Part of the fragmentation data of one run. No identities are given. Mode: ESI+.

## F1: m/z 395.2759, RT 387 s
pic 395.2723 / 1000
pic 196.1019 / 164
pic 184.0803 / 148
pic 142.9407 / 146
pic 185.0697 / 145
pic 100.0390 / 142
pic 199.0668 / 137
pic 180.0737 / 128
pic 211.8537 / 127
pic 145.1029 / 124
pic 105.0679 / 116
pic 257.0938 / 116
pic 200.9859 / 115
pic 157.1032 / 113

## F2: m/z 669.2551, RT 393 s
pic 184.0706 / 1000
pic 622.0251 / 526
pic 669.2492 / 408
pic 582.2411 / 325
pic 651.2391 / 239
pic 565.2305 / 219
pic 593.2831 / 139
pic 653.2835 / 127
pic 623.0326 / 126
pic 185.0743 / 117
pic 186.0805 / 94
pic 534.2266 / 89
pic 593.2256 / 86
pic 609.2233 / 82

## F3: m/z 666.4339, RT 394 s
pic 184.0726 / 1000
pic 622.0269 / 355
pic 651.2458 / 108
pic 565.2411 / 104
pic 185.0769 / 64
pic 666.4295 / 58
pic 582.2435 / 47
pic 583.2517 / 47
pic 623.0326 / 42
pic 619.2232 / 37
pic 540.0012 / 35
pic 228.8734 / 34
pic 622.0865 / 32
pic 533.2126 / 32

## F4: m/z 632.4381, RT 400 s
pic 138.0913 / 1000
pic 420.3600 / 402
pic 402.3332 / 312
pic 170.1180 / 288
pic 630.7612 / 258
pic 109.0287 / 252
pic 135.0763 / 246
pic 180.1029 / 242
pic 300.1484 / 235
pic 304.3039 / 227
pic 157.0188 / 223
pic 123.0504 / 221
pic 487.2736 / 217
pic 629.4005 / 215

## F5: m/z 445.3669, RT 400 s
pic 445.3635 / 1000
pic 443.3301 / 526
pic 184.0745 / 427
pic 175.1499 / 421
pic 427.3593 / 390
pic 145.1007 / 367
pic 443.4093 / 359
pic 199.1483 / 326
pic 105.0692 / 287
pic 110.1025 / 280
pic 127.0321 / 249
pic 97.0669 / 241
pic 113.0949 / 239
pic 329.2585 / 239

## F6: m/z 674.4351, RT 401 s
pic 184.0727 / 1000
pic 597.1563 / 101
pic 185.0779 / 100
pic 595.1468 / 76
pic 671.4318 / 74
pic 672.4538 / 69
pic 119.0825 / 64
pic 197.1296 / 63
pic 224.0350 / 61
pic 135.1201 / 57
pic 582.2490 / 55
pic 133.0625 / 49
pic 227.1886 / 49
pic 142.1217 / 48

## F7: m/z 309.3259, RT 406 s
pic 309.3221 / 1000
pic 135.1150 / 159
pic 121.1037 / 119
pic 307.1058 / 116
pic 275.0539 / 103
pic 137.0209 / 96
pic 147.0811 / 85
pic 136.1166 / 83
pic 270.1201 / 79
pic 178.1562 / 73
pic 171.0152 / 71
pic 244.1058 / 68
pic 249.1183 / 67
pic 203.1765 / 65

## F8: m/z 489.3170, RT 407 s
pic 489.3186 / 1000
pic 471.3037 / 443
pic 184.0697 / 227
pic 227.0892 / 174
pic 168.0671 / 163
pic 472.3235 / 135
pic 183.1203 / 106
pic 143.9947 / 98
pic 273.1998 / 95
pic 339.4034 / 89
pic 242.1158 / 88
pic 171.1215 / 85
pic 310.1413 / 85
pic 469.2568 / 84

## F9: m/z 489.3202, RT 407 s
pic 489.3146 / 1000
pic 471.3116 / 343
pic 487.3499 / 326
pic 175.1461 / 209
pic 153.0898 / 195
pic 186.1286 / 189
pic 135.1028 / 188
pic 386.2058 / 184
pic 168.0607 / 178
pic 329.1895 / 178
pic 177.0731 / 171
pic 359.0400 / 158
pic 260.2068 / 151
pic 277.2432 / 149

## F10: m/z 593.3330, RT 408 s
pic 593.3325 / 1000
pic 110.0960 / 241
pic 108.0888 / 192
pic 503.1472 / 177
pic 577.2020 / 141
pic 169.1028 / 137
pic 293.1800 / 131
pic 231.1311 / 124
pic 532.3182 / 120
pic 321.0965 / 117
pic 392.3456 / 117
pic 137.1363 / 115
pic 157.0984 / 115
pic 190.1617 / 115

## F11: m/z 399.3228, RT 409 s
pic 191.1777 / 1000
pic 149.1314 / 806
pic 204.1812 / 723
pic 121.0988 / 661
pic 144.0632 / 661
pic 147.1124 / 648
pic 95.1073 / 643
pic 180.0567 / 625
pic 135.1221 / 573
pic 203.1791 / 551
pic 173.1240 / 538
pic 396.3232 / 511
pic 107.1060 / 507
pic 177.1249 / 502

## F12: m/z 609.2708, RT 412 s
pic 609.2724 / 1000
pic 467.3757 / 166
pic 591.2573 / 115
pic 173.1313 / 99
pic 520.2366 / 88
pic 607.2450 / 67
pic 155.1089 / 65
pic 548.2330 / 61
pic 231.2084 / 57
pic 411.3829 / 54
pic 428.3522 / 52
pic 507.3627 / 52
pic 313.2849 / 52
pic 159.1152 / 51

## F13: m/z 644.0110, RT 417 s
pic 333.2408 / 1000
pic 644.0128 / 245
pic 176.0901 / 240
pic 597.2709 / 235
pic 119.0875 / 196
pic 581.2703 / 179
pic 641.3022 / 171
pic 195.1067 / 169
pic 361.2035 / 169
pic 580.2422 / 168
pic 365.2552 / 154
pic 188.0657 / 152
pic 410.2639 / 152
pic 251.1512 / 151

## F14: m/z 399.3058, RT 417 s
pic 399.3067 / 1000
pic 184.0732 / 257
pic 144.0664 / 178
pic 161.0575 / 82
pic 356.2894 / 77
pic 170.9810 / 76
pic 185.0711 / 74
pic 382.3496 / 71
pic 184.1033 / 67
pic 179.1473 / 65
pic 115.9619 / 65
pic 177.1327 / 65
pic 161.1326 / 64
pic 144.9617 / 63

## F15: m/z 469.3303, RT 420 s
pic 233.1509 / 1000
pic 234.1544 / 257
pic 207.1766 / 229
pic 467.3013 / 223
pic 135.0815 / 216
pic 149.0975 / 201
pic 193.1570 / 190
pic 467.2520 / 187
pic 95.0870 / 173
pic 145.1031 / 162
pic 107.0838 / 156
pic 187.1094 / 154
pic 184.0743 / 142
pic 187.1508 / 140

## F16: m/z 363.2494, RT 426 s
pic 363.2499 / 1000
pic 209.1109 / 183
pic 283.2632 / 123
pic 196.1757 / 119
pic 179.0950 / 101
pic 167.0901 / 98
pic 178.1557 / 92
pic 165.0484 / 86
pic 252.0506 / 83
pic 343.2516 / 80
pic 253.0831 / 78
pic 245.2251 / 77
pic 120.0801 / 76
pic 209.0786 / 75

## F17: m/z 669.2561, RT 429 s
pic 622.0244 / 1000
pic 582.2465 / 909
pic 651.2741 / 488
pic 609.2322 / 454
pic 669.2548 / 407
pic 637.2488 / 264
pic 652.2715 / 259
pic 565.2399 / 238
pic 667.4597 / 213
pic 583.2518 / 212
pic 547.2285 / 210
pic 510.2283 / 208
pic 591.2462 / 204
pic 173.1309 / 176

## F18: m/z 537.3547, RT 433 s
pic 537.3508 / 1000
pic 535.3301 / 376
pic 535.3801 / 277
pic 202.1645 / 252
pic 147.1161 / 243
pic 466.3657 / 229
pic 177.0945 / 227
pic 111.0411 / 219
pic 228.1498 / 161
pic 523.3999 / 156
pic 125.1328 / 154
pic 233.1257 / 154
pic 497.3631 / 154
pic 497.2850 / 149

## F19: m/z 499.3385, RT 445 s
pic 499.3386 / 1000
pic 497.2800 / 200
pic 497.3521 / 168
pic 123.1213 / 157
pic 321.2564 / 140
pic 121.1088 / 135
pic 183.0632 / 135
pic 252.1365 / 135
pic 197.0704 / 132
pic 207.1487 / 129
pic 243.1351 / 129
pic 223.0776 / 126
pic 173.1278 / 125
pic 184.0727 / 122

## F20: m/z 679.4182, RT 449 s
pic 679.4194 / 1000
pic 184.0721 / 134
pic 677.4273 / 73
pic 301.1806 / 44
pic 481.2903 / 36
pic 514.4138 / 36
pic 131.0916 / 33
pic 324.1968 / 33
pic 251.0476 / 29
pic 156.0416 / 28
pic 593.2140 / 28
pic 262.1006 / 27
pic 253.1562 / 26
pic 251.1474 / 26

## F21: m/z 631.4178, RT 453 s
pic 631.4170 / 1000
pic 277.2153 / 20
pic 184.0791 / 17
pic 333.2059 / 16
pic 95.0900 / 14
pic 204.1295 / 14
pic 629.4070 / 14
pic 587.7541 / 14
pic 161.0995 / 14
pic 629.3112 / 13
pic 462.2809 / 13
pic 255.2075 / 13
pic 379.7046 / 12
pic 210.0880 / 12

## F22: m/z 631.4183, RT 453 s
pic 631.4189 / 1000
pic 203.0518 / 24
pic 241.1699 / 15
pic 501.2498 / 14
pic 197.0614 / 13
pic 149.1344 / 13
pic 480.3101 / 13
pic 121.0702 / 13
pic 570.7740 / 12
pic 503.3809 / 12
pic 315.2757 / 12
pic 177.0999 / 12
pic 201.1329 / 11
pic 270.1940 / 11

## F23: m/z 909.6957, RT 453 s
pic 409.3442 / 1000
pic 205.1595 / 635
pic 203.1796 / 477
pic 437.3378 / 458
pic 455.3474 / 366
pic 438.3430 / 258
pic 410.3469 / 253
pic 249.1931 / 143
pic 391.3314 / 111
pic 191.1782 / 108
pic 163.1491 / 103
pic 189.1635 / 100
pic 215.1788 / 98
pic 201.1637 / 94

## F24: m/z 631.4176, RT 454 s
pic 631.4194 / 1000
pic 629.4254 / 80
pic 203.0547 / 69
pic 628.4141 / 66
pic 462.2442 / 56
pic 581.2479 / 51
pic 545.3450 / 50
pic 319.0929 / 48
pic 525.1572 / 46
pic 556.2595 / 45
pic 162.0607 / 44
pic 307.1741 / 44
pic 147.1157 / 43
pic 175.1093 / 43

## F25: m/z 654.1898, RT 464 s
pic 594.1682 / 1000
pic 596.1677 / 436
pic 595.1723 / 313
pic 539.2397 / 205
pic 494.1558 / 157
pic 540.2451 / 139
pic 597.1691 / 126
pic 496.1572 / 70
pic 593.2714 / 59
pic 522.1517 / 57
pic 654.1891 / 45
pic 575.2605 / 37
pic 506.1228 / 37
pic 651.2756 / 36

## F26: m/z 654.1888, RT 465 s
pic 594.1633 / 1000
pic 596.1656 / 432
pic 595.1711 / 221
pic 494.1508 / 159
pic 539.2333 / 132
pic 540.2429 / 114
pic 597.1762 / 97
pic 521.1488 / 88
pic 651.2698 / 69
pic 496.1552 / 55
pic 595.2759 / 48
pic 652.3041 / 45
pic 594.2289 / 41
pic 597.1331 / 41

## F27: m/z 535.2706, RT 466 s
pic 535.2687 / 1000
pic 507.2704 / 127
pic 435.2509 / 86
pic 508.2772 / 53
pic 447.2237 / 43
pic 506.2383 / 32
pic 436.2525 / 23
pic 461.2370 / 21
pic 355.0695 / 21
pic 448.2594 / 20
pic 285.0062 / 20
pic 448.2346 / 18
pic 517.2509 / 17
pic 462.2476 / 17

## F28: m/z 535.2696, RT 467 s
pic 535.2705 / 1000
pic 507.2701 / 115
pic 447.2089 / 72
pic 508.2787 / 48
pic 184.0701 / 45
pic 435.2550 / 44
pic 249.1654 / 39
pic 396.2703 / 37
pic 532.3308 / 34
pic 497.3393 / 32
pic 260.2393 / 30
pic 355.0663 / 29
pic 474.2396 / 28
pic 519.2484 / 28

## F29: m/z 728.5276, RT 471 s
pic 167.1405 / 1000
pic 530.4461 / 954
pic 276.2281 / 818
pic 184.0752 / 676
pic 294.2413 / 668
pic 548.4698 / 586
pic 277.2448 / 542
pic 259.2043 / 438
pic 272.2598 / 420
pic 549.4705 / 406
pic 260.2353 / 386
pic 348.2845 / 368
pic 231.2034 / 358
pic 277.2135 / 320

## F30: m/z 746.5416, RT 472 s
pic 272.2581 / 1000
pic 566.4848 / 880
pic 292.2624 / 573
pic 294.2417 / 542
pic 547.4892 / 530
pic 275.2404 / 468
pic 546.4818 / 390
pic 276.2318 / 346
pic 567.4763 / 338
pic 260.2440 / 333
pic 412.3517 / 321
pic 257.2214 / 316
pic 194.9992 / 296
pic 415.3209 / 292

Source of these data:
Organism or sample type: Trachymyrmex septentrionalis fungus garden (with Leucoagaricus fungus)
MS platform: maXis
Latitude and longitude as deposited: 34.58 N, 78.45 W
Material: fungus garden
Method: UPLC C18 reversed phase, maXis Q-TOF, ESI positive
Setting: North Carolina (colony collection site)
Extract: dichloromethane-methanol 2:1
Health: healthy
Study: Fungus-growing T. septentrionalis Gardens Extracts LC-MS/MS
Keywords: Trachymyrmex septentrionalis
